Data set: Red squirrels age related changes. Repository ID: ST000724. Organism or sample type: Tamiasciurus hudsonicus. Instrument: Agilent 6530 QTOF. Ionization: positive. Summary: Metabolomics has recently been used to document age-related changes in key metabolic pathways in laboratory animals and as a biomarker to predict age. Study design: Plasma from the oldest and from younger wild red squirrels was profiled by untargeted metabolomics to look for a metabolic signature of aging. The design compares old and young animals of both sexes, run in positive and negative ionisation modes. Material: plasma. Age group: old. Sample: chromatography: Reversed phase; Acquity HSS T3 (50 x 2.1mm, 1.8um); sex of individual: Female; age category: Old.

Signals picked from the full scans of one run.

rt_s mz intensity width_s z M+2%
1359 338.679 1.2e4 3 2 -
1359 904.548 9.9e3 9 1 54
1359 353.265 9.5e3 3 - -
1359 872.554 9.3e3 8 1 -
1359 888.549 8.6e3 12 1 79
1359 898.518 7.9e3 9 - -
1359 908.532 7.9e3 11 1 -
1359 926.537 7.5e3 10 1 -
1359 168.982 7.0e3 13 - -
1359 912.547 5.9e3 12 - -
1359 853.538 5.6e3 4 - -
1359 366.692 5.3e3 3 - -
1359 347.665 5.2e3 2 - -
1359 928.547 4.8e3 11 1 86
1359 792.485 4.5e3 5 - -
1359 806.501 4.5e3 4 - -
1359 822.523 4.4e3 4 1 -
1359 920.543 4.1e3 12 - -
1359 636.406 4.0e3 3 1 -
1359 780.462 3.7e3 4 - -
1359 771.460 3.6e3 4 - -
1359 697.419 3.6e3 2 - -
1359 932.550 3.5e3 4 - -
1359 787.468 3.4e3 5 - -
1359 667.428 3.0e3 3 - -
1360 886.539 1.6e4 12 1 -
1360 848.555 1.5e4 4 1 -
1360 730.452 1.3e4 4 1 -
1360 876.527 1.2e4 10 1 -
1360 309.242 1.1e4 2 - -
1360 812.484 1.0e4 4 1 -
1360 698.414 8.7e3 2 - -
1360 754.448 7.6e3 8 1 -
1360 826.503 6.7e3 2 - -
1360 874.533 6.4e3 8 1 -
1360 441.211 5.8e3 3 - -
1360 858.523 4.9e3 11 - -
1360 648.401 4.4e3 3 - -
1360 922.543 3.6e3 14 1 -
1360 437.341 1.6e4 2 1 -
1360 257.227 1.4e4 2 - -
1360 610.404 7.9e3 2 - -
1360 619.867 7.7e3 3 1 -
1360 600.354 3.8e3 5 2 -
1361 432.773 9.9e3 2 2 -
1361 550.385 7.2e3 3 - -
1361 609.388 6.1e3 4 - -
1361 882.052 4.9e3 2 - -
1361 322.218 5.6e3 3 1 -
1362 805.023 1.6e4 4 2 -
1362 549.354 4.1e3 4 - -
1362 814.009 7.6e3 4 1 31
1362 544.846 3.1e3 4 - -
1362 813.010 2.9e3 3 - -
1363 552.331 1.8e4 4 2 -
1363 290.650 1.3e4 5 2 -
1363 311.163 9.5e3 5 2 -
1363 291.647 6.6e3 5 2 -
1363 808.033 4.9e3 4 1 -
1363 551.335 4.6e3 3 2 -
1363 312.161 4.3e3 5 - -
1363 289.650 3.6e3 4 - -
1363 601.350 3.2e3 3 - -
1364 504.309 6.9e3 3 1 -
1364 592.362 5.0e3 3 - -
1364 330.682 4.0e3 3 - -
1364 619.298 6.3e3 5 - -
1364 685.438 5.6e3 6 2 -
1365 421.783 1.8e4 3 2 -
1365 824.561 1.7e4 6 1 -
1365 790.496 1.2e4 3 1 45
1365 361.169 6.3e3 3 - -
1365 423.763 5.9e3 4 2 -
1365 562.331 3.7e3 5 - -
1365 441.295 3.2e3 3 - -
1365 720.442 2.1e4 4 - -
1365 782.463 1.9e4 3 1 -
1365 760.474 1.6e4 6 1 -
1365 644.394 1.6e4 4 1 -
1365 335.256 1.5e4 4 1 -
1365 692.446 1.2e4 6 1 86
1365 357.300 1.1e4 3 - -
1365 744.459 1.1e4 4 1 -
1365 634.416 9.5e3 4 1 -
1365 522.355 6.3e3 6 1 -
1365 645.392 6.2e3 5 - -
1365 339.285 6.2e3 5 - -
1365 769.458 6.1e3 3 - -
1365 385.277 5.1e3 2 - -
1365 313.275 4.8e3 3 - -
1365 679.453 3.7e3 7 - -
1365 457.346 3.3e3 3 - -
1365 664.621 3.0e3 3 - -
1365 663.428 2.9e3 7 - -
1366 664.432 1.9e4 4 1 105
1366 822.548 1.9e4 4 1 -
1366 866.527 1.9e4 6 1 -
1366 658.409 1.7e4 3 1 -
1366 714.434 1.4e4 4 1 -
1366 738.440 1.3e4 3 1 -
1366 636.424 1.1e4 4 1 -
1366 774.487 9.4e3 10 - -
1366 859.556 9.3e3 6 - -
1366 766.473 8.9e3 3 1 -
1366 800.484 8.9e3 5 1 -
1366 263.237 8.8e3 4 - -
1366 784.474 8.8e3 4 1 -
1366 518.329 8.7e3 3 1 -
1366 794.470 8.6e3 4 1 -
1366 916.558 8.0e3 6 - -
1366 802.498 7.7e3 6 1 -
1366 750.470 7.7e3 5 1 -
1366 776.480 7.5e3 4 1 70
1366 796.481 7.4e3 5 1 69
1366 881.552 7.0e3 6 - -
1366 369.344 6.8e3 4 - -
1366 684.428 5.8e3 6 - -
1366 752.456 4.6e3 4 1 -
1366 780.476 4.5e3 6 1 -
1366 309.241 4.2e3 3 - -
1366 530.365 3.9e3 6 - -
1366 765.496 3.8e3 3 - -
1366 520.340 3.8e3 10 - -
1366 561.484 3.8e3 2 - -
1366 755.461 3.5e3 4 - -
1366 542.324 3.5e3 5 - -
1366 104.107 3.0e3 4 - -
1366 976.566 2.9e3 8 - -
1366 740.447 2.0e4 4 1 57
1366 908.559 1.8e4 5 - -
1366 700.446 1.8e4 3 - -
1366 660.418 1.8e4 6 1 -
1366 898.542 1.8e4 4 1 -
1366 842.524 1.6e4 6 - -
1366 770.461 1.5e4 4 1 -
1366 762.485 1.5e4 4 1 41
1366 696.432 1.4e4 3 - -
1366 654.388 1.3e4 4 1 96
1366 724.451 1.1e4 8 1 -
1366 804.519 1.1e4 4 - -
1366 924.553 1.1e4 11 1 -
1366 632.397 9.3e3 3 - -
1366 731.451 9.3e3 4 - -
1366 335.167 8.9e3 4 1 -
1366 820.534 8.3e3 3 1 -
1366 899.538 8.2e3 4 - -
1366 436.769 6.8e3 5 - -
1366 362.192 6.6e3 4 - -
1366 683.422 6.4e3 2 - -
1366 668.437 6.4e3 6 1 -
1366 942.556 6.2e3 16 1 -
1366 946.568 6.1e3 10 - -
1366 816.528 6.0e3 4 1 99
1366 936.557 5.8e3 17 - -
1366 954.561 5.7e3 11 1 -
1366 376.173 5.4e3 4 1 -
1366 934.558 4.9e3 17 1 -
1366 952.555 4.8e3 13 1 -
1366 960.564 4.5e3 16 - -
1366 789.499 4.4e3 4 - -
1366 775.481 4.4e3 6 - -
1366 341.163 4.2e3 4 - -
1366 437.280 4.0e3 4 - -
1366 803.492 4.0e3 5 - -
1367 758.460 1.5e4 5 1 -
1367 756.467 1.4e4 4 1 -
1367 865.542 7.0e3 5 - -
1367 840.532 6.4e3 4 1 -
1367 932.563 6.2e3 4 - -
1367 684.422 5.1e3 4 - -
1367 789.507 4.2e3 4 - -
1367 445.758 3.9e3 6 2 -
1367 839.542 3.9e3 4 - -
1367 330.164 3.4e3 3 - -
1367 962.566 3.1e3 12 1 -
1367 736.468 1.1e4 5 1 -
1367 389.268 7.0e3 3 - -
1367 938.563 6.5e3 16 1 90
1367 325.212 4.9e3 4 - -
1367 160.101 4.8e3 5 - -
1367 180.614 3.5e3 4 - -
1367 465.267 3.1e3 10 - -
1367 365.199 3.0e3 4 - -
1368 926.544 1.8e4 15 1 -
1368 833.561 1.5e4 5 - -
1368 707.455 4.4e3 6 - -
1368 444.755 3.8e3 10 - -
1368 947.563 3.8e3 8 1 48
1368 958.562 3.7e3 15 - -
1368 365.265 3.2e3 3 - -
1368 678.462 6.4e3 3 - -
1368 413.324 5.7e3 3 - -
1368 471.756 3.2e3 12 - -
1369 877.545 1.3e4 6 - -
1369 501.375 1.0e4 3 - -
1369 457.346 1.0e4 3 - -
1369 545.402 9.7e3 3 - -
1369 589.428 8.6e3 3 1 -
1369 633.452 7.1e3 3 - -
1369 721.492 5.3e3 3 - -
